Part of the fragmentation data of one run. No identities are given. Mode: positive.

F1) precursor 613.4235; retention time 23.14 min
121.1004[15]; 135.1181[17]; 203.1827[26]; 221.1171[14];
271.1710[18]; 271.2420[33]; 289.1824[17]; 289.2491[33];
307.2605[100]; 308.2673[23]

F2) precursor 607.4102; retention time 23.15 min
145.0305[12]; 177.0547[100]; 178.0603[15]; 285.2137[8];
289.1506[6]; 303.2297[11]; 303.2723[12]

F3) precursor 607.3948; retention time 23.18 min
123.1133[8]; 135.1178[4]; 145.0330[5]; 177.0543[100];
178.0585[12]; 207.1216[3]; 233.1624[4]; 303.2312[9];
449.3228[3]; 589.4034[10]

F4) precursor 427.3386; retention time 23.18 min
95.0846[20]; 161.1327[17]; 177.1624[100]; 189.1619[19];
189.2014[20]; 191.1763[23]; 219.1747[70]; 273.2153[53];
409.3427[42]; 410.3521[21]

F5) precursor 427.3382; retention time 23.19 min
95.0888[16]; 133.0961[14]; 135.1134[19]; 149.1348[15];
175.1476[17]; 177.1638[100]; 219.1756[58]; 219.2197[18];
392.3622[14]; 409.3472[36]

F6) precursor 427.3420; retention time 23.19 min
95.0838[25]; 107.0851[35]; 121.1132[29]; 177.1613[100];
189.1606[25]; 191.1732[33]; 219.1759[57]; 220.1791[30];
409.3373[36]; 410.3602[27]

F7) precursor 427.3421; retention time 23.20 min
95.0845[18]; 107.0849[15]; 137.1307[20]; 175.1549[16];
177.1636[100]; 191.1773[16]; 219.1777[58]; 311.2352[17];
409.3436[24]; 410.3635[26]

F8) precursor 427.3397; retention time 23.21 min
135.1185[24]; 147.1184[23]; 177.1620[100]; 219.1796[52];
227.1803[21]; 247.2041[26]; 273.2209[39]; 273.2769[20];
409.3501[64]; 410.3463[43]

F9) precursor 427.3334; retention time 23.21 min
95.0822[22]; 119.0820[23]; 135.1128[32]; 165.1504[21];
177.1626[100]; 201.1570[27]; 219.1797[49]; 220.1782[20];
309.2428[19]; 409.3416[30]

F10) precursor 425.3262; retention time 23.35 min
109.1004[65]; 175.1470[67]; 177.1227[53]; 177.1664[55];
178.1684[53]; 179.1024[57]; 203.1799[56]; 219.1712[61];
219.1954[79]; 273.2180[100]

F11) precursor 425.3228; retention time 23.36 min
95.0847[100]; 163.1137[43]; 163.1531[52]; 175.1448[70];
177.1607[69]; 205.1452[46]; 219.1727[59]; 261.1835[61];
273.2232[69]; 407.3207[48]

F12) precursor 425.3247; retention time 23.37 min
105.0698[40]; 107.0819[46]; 121.1004[53]; 177.1605[45];
187.1973[40]; 219.1795[100]; 261.1881[57]; 273.2356[66];
329.2310[42]; 407.3217[58]

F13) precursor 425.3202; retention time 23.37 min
95.0852[32]; 121.1121[17]; 123.1126[19]; 175.1588[27];
193.1635[21]; 201.1769[23]; 207.1715[18]; 219.1721[100];
233.1913[18]; 273.2288[29]

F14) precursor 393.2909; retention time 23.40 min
81.0700[3]; 135.1178[4]; 147.1138[4]; 149.0246[12];
274.7106[3]; 376.2604[100]; 377.2660[24]

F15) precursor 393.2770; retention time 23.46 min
149.0222[22]; 150.0267[4]; 153.1415[4]; 167.0351[4];
281.1709[5]; 302.1835[5]; 376.2581[100]; 377.2579[23];
377.3645[3]; 378.2794[4]

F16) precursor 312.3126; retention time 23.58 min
74.0570[36]; 83.0842[30]; 88.0753[100]; 102.0937[59];
144.1387[30]; 191.1181[25]; 214.2150[24]

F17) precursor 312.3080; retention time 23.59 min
70.0577[26]; 75.0659[31]; 88.0772[53]; 102.0932[100];
116.1052[31]; 229.2507[26]

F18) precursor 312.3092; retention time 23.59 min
74.0590[46]; 83.0836[31]; 85.0988[30]; 88.0741[100];
89.0825[24]; 102.0939[60]; 116.1075[32]; 158.1629[28];
186.1887[24]; 200.2010[35]

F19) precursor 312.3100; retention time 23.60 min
69.0688[27]; 71.0832[42]; 88.0759[100]; 93.0890[32];
102.0901[86]; 116.1078[32]; 128.1068[26]

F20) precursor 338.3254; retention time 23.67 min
69.0690[78]; 71.0847[32]; 81.0688[35]; 83.0850[100];
95.0854[45]; 97.1013[79]; 100.0747[33]; 109.1024[32];
121.1016[32]; 135.1167[35]

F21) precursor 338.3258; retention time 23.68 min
69.0697[73]; 71.0855[40]; 81.0705[42]; 83.0854[100];
95.0847[51]; 97.0654[37]; 97.1012[95]; 100.0754[43];
111.1164[47]; 114.0920[56]

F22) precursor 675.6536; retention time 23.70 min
83.0837[5]; 100.0730[4]; 283.0620[4]; 303.2953[4];
321.3125[10]; 322.3554[4]; 338.3405[100]; 339.3494[29];
340.3271[4]; 342.3234[4]

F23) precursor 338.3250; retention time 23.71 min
69.0699[67]; 71.0857[40]; 81.0694[35]; 83.0851[100];
95.0859[49]; 97.1004[85]; 100.0763[33]; 111.1171[32];
114.0917[38]; 135.1171[31]

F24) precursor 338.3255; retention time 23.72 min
69.0697[76]; 71.0849[52]; 83.0850[100]; 95.0859[48];
97.1015[83]; 100.0759[37]; 109.1008[36]; 111.1164[37];
114.0916[39]; 121.1005[39]

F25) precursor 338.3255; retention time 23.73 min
69.0693[83]; 71.0852[44]; 81.0698[38]; 83.0853[100];
95.0857[46]; 97.1011[86]; 100.0764[41]; 111.1165[38];
114.0909[45]; 135.1163[35]

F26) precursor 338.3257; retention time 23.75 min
69.0698[74]; 71.0856[43]; 81.0696[41]; 83.0854[100];
95.0857[45]; 97.1010[85]; 100.0751[42]; 111.1162[41];
114.0906[43]; 135.1169[34]

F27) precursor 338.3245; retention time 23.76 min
69.0695[85]; 71.0854[36]; 81.0695[46]; 83.0852[100];
85.1007[35]; 95.0858[49]; 97.1011[91]; 100.0751[42];
111.1177[37]; 114.0920[41]

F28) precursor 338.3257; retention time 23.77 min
69.0696[80]; 71.0846[39]; 81.0694[39]; 83.0852[98];
95.0863[47]; 97.1008[100]; 100.0753[34]; 109.1012[33];
111.1163[37]; 114.0909[36]

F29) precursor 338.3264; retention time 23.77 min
69.0699[78]; 71.0855[35]; 81.0694[41]; 83.0851[100];
95.0858[50]; 97.1013[88]; 100.0753[41]; 111.1166[41];
114.0904[42]; 149.1322[30]

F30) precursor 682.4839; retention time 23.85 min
95.0908[7]; 109.1324[7]; 163.1299[6]; 257.2574[6];
285.2230[15]; 303.2290[100]; 304.2356[29]; 333.7673[7];
647.4611[9]; 665.4611[8]

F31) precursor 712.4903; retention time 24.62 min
133.0999[7]; 163.1535[5]; 259.2112[10]; 267.2117[16];
271.2437[6]; 285.2223[11]; 289.2470[10]; 303.2315[100];
304.2386[23]; 393.2588[8]

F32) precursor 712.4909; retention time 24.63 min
147.1261[7]; 173.1349[5]; 267.2083[10]; 285.2266[12];
286.2286[8]; 289.2480[6]; 289.2971[6]; 303.2290[100];
304.2361[23]; 393.2624[9]

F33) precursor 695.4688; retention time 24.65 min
81.0692[10]; 95.0845[9]; 147.1201[9]; 189.1651[13];
257.2194[8]; 271.2371[13]; 285.2181[37]; 289.2552[9];
303.2310[100]; 304.2345[17]

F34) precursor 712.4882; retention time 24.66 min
121.1034[5]; 161.1327[6]; 227.1752[5]; 267.2094[8];
285.2200[18]; 289.2484[5]; 290.2603[5]; 303.2335[100];
304.2361[17]; 393.2756[7]

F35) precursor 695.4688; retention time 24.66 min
81.0688[9]; 121.0990[20]; 179.1406[12]; 201.1622[11];
257.2243[10]; 267.2104[8]; 275.2349[12]; 285.2283[11];
303.2319[100]; 304.2406[27]

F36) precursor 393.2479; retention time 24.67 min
81.0756[8]; 95.0851[10]; 109.1029[7]; 123.1132[8];
139.1142[7]; 149.1335[8]; 271.2386[7]; 376.2578[100];
376.4152[8]; 377.2582[28]

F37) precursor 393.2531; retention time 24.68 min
81.0694[8]; 93.0669[6]; 95.0847[10]; 121.1021[5];
123.1172[7]; 147.1271[5]; 161.1337[5]; 292.1984[5];
376.2590[100]; 377.2632[34]

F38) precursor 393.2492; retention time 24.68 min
81.0694[10]; 95.0846[10]; 105.0707[6]; 109.1051[7];
121.1015[6]; 123.1164[6]; 147.1172[7]; 376.2611[100];
377.2667[30]; 377.3257[9]

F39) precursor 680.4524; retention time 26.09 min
551.3111[9]; 607.3837[40]; 607.4153[46]; 608.3860[20];
640.9731[6]; 663.4424[100]; 664.4523[61]; 664.6514[7];
665.4706[13]; 665.5628[6]

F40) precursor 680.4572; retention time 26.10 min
495.2690[6]; 551.3150[12]; 552.3508[7]; 607.3881[30];
607.5553[5]; 608.4053[11]; 663.4449[100]; 663.6247[14];
664.4462[35]; 665.4512[8]

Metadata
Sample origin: Eremophila platycalyx
Acquired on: micrOTOF-Q II
Study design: Leaf extracts of 291 species and subspecies of the plant tribe Myoporeae, mainly Eremophila, were profiled by untargeted LC-MS/MS to build a molecular network of chemical diversity. Samples are grouped by phylogenetic clade, leaf traits, pollination, distribution and traditional use. Pooled QC samples are included.
Run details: phylogenetic clade: h11; material: leaf extract; setting: eremean
Dataset: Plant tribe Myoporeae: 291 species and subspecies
